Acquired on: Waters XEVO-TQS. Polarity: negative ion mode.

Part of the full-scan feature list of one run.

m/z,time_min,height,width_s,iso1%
480.579,10.72,1.9e6,34,-
151.405,10.72,1.7e6,24,-
240.970,10.72,1.5e6,32,-
141.225,10.72,1.5e6,24,-
425.144,10.76,1.9e6,40,-
253.326,10.76,1.2e6,16,-
339.301,10.80,2.0e6,45,-
114.912,10.80,2.0e6,47,-
453.950,10.80,1.6e6,34,-
179.703,10.85,2.1e6,26,-
114.784,10.85,2.1e6,58,-
498.375,10.85,2.1e6,29,-
269.266,10.85,1.6e6,53,-
480.963,10.85,1.5e6,29,-
576.020,10.89,2.0e6,24,-
575.828,10.89,1.9e6,29,-
422.392,10.89,1.6e6,21,-
422.008,10.89,1.6e6,29,-
603.992,10.89,1.6e6,16,-
241.162,10.89,1.5e6,13,-
632.156,10.94,2.1e6,40,-
180.343,10.94,2.1e6,45,-
480.643,10.94,2.0e6,24,-
421.304,10.94,2.0e6,53,-
451.902,10.94,1.9e6,58,-
480.515,10.94,1.9e6,90,-
425.080,10.94,1.7e6,29,-
141.289,10.94,1.7e6,16,-
452.286,10.98,2.1e6,55,-
293.081,10.98,1.8e6,50,-
632.732,10.98,1.7e6,61,-
454.206,11.02,2.0e6,16,-
154.414,11.02,1.9e6,16,-
632.028,11.02,1.7e6,58,-
454.398,11.02,1.6e6,55,-
184.952,11.02,1.5e6,29,-
604.312,11.07,2.1e6,37,-
115.104,11.07,2.1e6,58,-
241.034,11.07,1.9e6,29,-
452.478,11.07,1.9e6,21,-
422.264,11.07,1.8e6,42,-
253.133,11.07,1.4e6,26,-
453.310,11.11,2.1e6,47,-
452.094,11.11,2.0e6,76,-
480.003,11.11,1.9e6,76,-
284.438,11.11,1.9e6,76,-
632.412,11.11,1.7e6,26,-
576.724,11.11,1.4e6,34,-
477.571,11.16,2.2e6,26,-
576.084,11.16,2.0e6,11,-
452.222,11.16,2.0e6,66,-
454.014,11.16,1.1e6,24,-
220.996,11.20,1.8e6,26,-
353.000,11.20,1.6e6,26,-
198.973,11.24,1.9e6,47,-
116.897,11.24,1.7e6,16,-
479.939,11.29,1.9e6,90,-
199.037,11.29,1.8e6,32,-
479.875,11.33,2.2e6,32,-
480.451,11.33,2.2e6,24,-
227.078,11.33,1.9e6,37,-
451.966,11.37,2.1e6,24,-
452.862,11.37,1.8e6,29,-
424.888,11.37,1.7e6,40,-
452.606,11.37,1.4e6,21,-
268.754,11.42,1.6e6,34,-
576.212,11.46,2.0e6,42,-
179.575,11.46,1.8e6,92,-
179.639,11.46,1.8e6,32,-
425.016,11.46,1.8e6,21,-
399.027,11.51,1.9e6,66,-
199.165,11.51,1.7e6,29,-
198.717,11.55,2.2e6,13,-
398.899,11.55,1.9e6,45,-
453.822,11.55,1.6e6,21,-
240.714,11.59,2.2e6,21,-
632.028,11.59,1.7e6,21,-
454.398,11.59,1.7e6,11,-
398.771,11.59,1.6e6,29,-
452.094,11.68,2.2e6,21,-
293.145,11.68,2.2e6,74,-
480.131,11.68,2.1e6,13,-
241.226,11.68,2.0e6,24,-
410.933,11.73,1.8e6,29,-
266.961,11.77,2.0e6,50,-
325.537,11.81,2.2e6,26,-
499.079,11.81,2.1e6,84,-
135.463,11.81,1.9e6,21,-
174.965,11.81,1.5e6,18,-
451.902,11.86,2.1e6,37,-
264.529,11.86,2.0e6,45,-
421.688,11.90,2.0e6,16,-
278.933,12.03,2.1e6,55,-
232.711,12.03,1.9e6,53,-
326.241,12.03,1.8e6,26,-
397.106,12.08,2.1e6,18,-
399.283,12.12,2.2e6,37,-
253.069,12.12,2.1e6,18,-
399.219,12.12,1.8e6,16,-
184.888,12.21,2.2e6,18,-
241.290,12.21,2.1e6,21,-
227.334,12.25,2.0e6,34,-
498.823,12.34,2.2e6,29,-
325.537,12.34,1.9e6,37,-
397.042,12.38,2.1e6,24,-
262.928,12.38,1.9e6,16,-
114.912,12.52,2.2e6,32,-
293.337,12.52,1.9e6,40,-
174.965,12.56,2.1e6,16,-
117.153,12.60,2.0e6,32,-
241.034,12.65,2.1e6,24,-
198.653,12.74,2.1e6,32,-
176.630,12.74,2.0e6,40,-
266.961,12.82,2.1e6,18,-
425.144,12.82,2.0e6,26,-
264.593,12.96,2.1e6,13,-
270.995,12.96,1.9e6,21,-
397.042,12.96,1.7e6,26,-
175.221,13.00,2.0e6,18,-
176.886,13.04,1.9e6,18,-
292.569,13.13,2.1e6,18,-
222.980,13.18,1.7e6,16,-
299.226,13.22,2.0e6,29,-
252.813,13.26,1.8e6,18,-
336.868,13.31,2.1e6,13,-
396.850,13.31,1.9e6,26,-
284.438,13.39,2.2e6,24,-
116.704,13.48,2.1e6,29,-
353.128,13.53,2.1e6,50,-
339.365,13.53,1.9e6,26,-
382.895,13.53,1.9e6,16,-
374.893,13.53,1.8e6,24,-
192.827,13.57,2.2e6,16,-
399.155,13.57,2.2e6,18,-
296.794,13.61,2.2e6,29,-
314.590,13.61,2.0e6,16,-
399.283,13.66,2.0e6,26,-
270.739,13.75,2.1e6,26,-
298.330,13.79,1.8e6,13,-
233.224,13.83,1.9e6,32,-
280.725,13.88,2.0e6,45,-
375.213,13.92,2.2e6,24,-
352.872,13.92,2.2e6,24,-
146.667,13.92,2.2e6,18,-
158.703,13.92,2.1e6,24,-
201.342,13.92,1.7e6,16,-
175.285,13.97,2.1e6,37,-
146.603,14.01,2.1e6,24,-
380.847,14.05,2.0e6,53,-
396.850,14.10,2.2e6,26,-
117.089,14.10,2.2e6,58,-
398.643,14.19,2.2e6,26,-
179.639,14.19,2.0e6,21,-
116.897,14.23,2.1e6,16,-
398.579,14.23,2.0e6,24,-
220.868,14.23,2.0e6,18,-
284.502,14.23,2.0e6,21,-
292.953,14.23,2.0e6,42,-
233.096,14.27,2.1e6,40,-
202.878,14.27,1.9e6,13,-
116.704,14.32,2.1e6,21,-
220.228,14.32,1.9e6,18,-
280.981,14.32,1.8e6,18,-
274.964,14.32,1.8e6,16,-
232.199,14.36,2.0e6,26,-
232.583,14.36,2.0e6,24,-
232.519,14.36,1.9e6,26,-
135.975,14.41,2.2e6,76,-
135.591,14.41,1.7e6,26,-
238.793,14.41,1.6e6,21,-
256.590,14.49,2.2e6,24,-
310.941,14.49,2.0e6,37,-
576.532,14.58,2.1e6,21,-
276.820,14.58,1.9e6,21,-
136.104,14.58,1.6e6,11,-
114.976,14.80,1.8e6,34,-
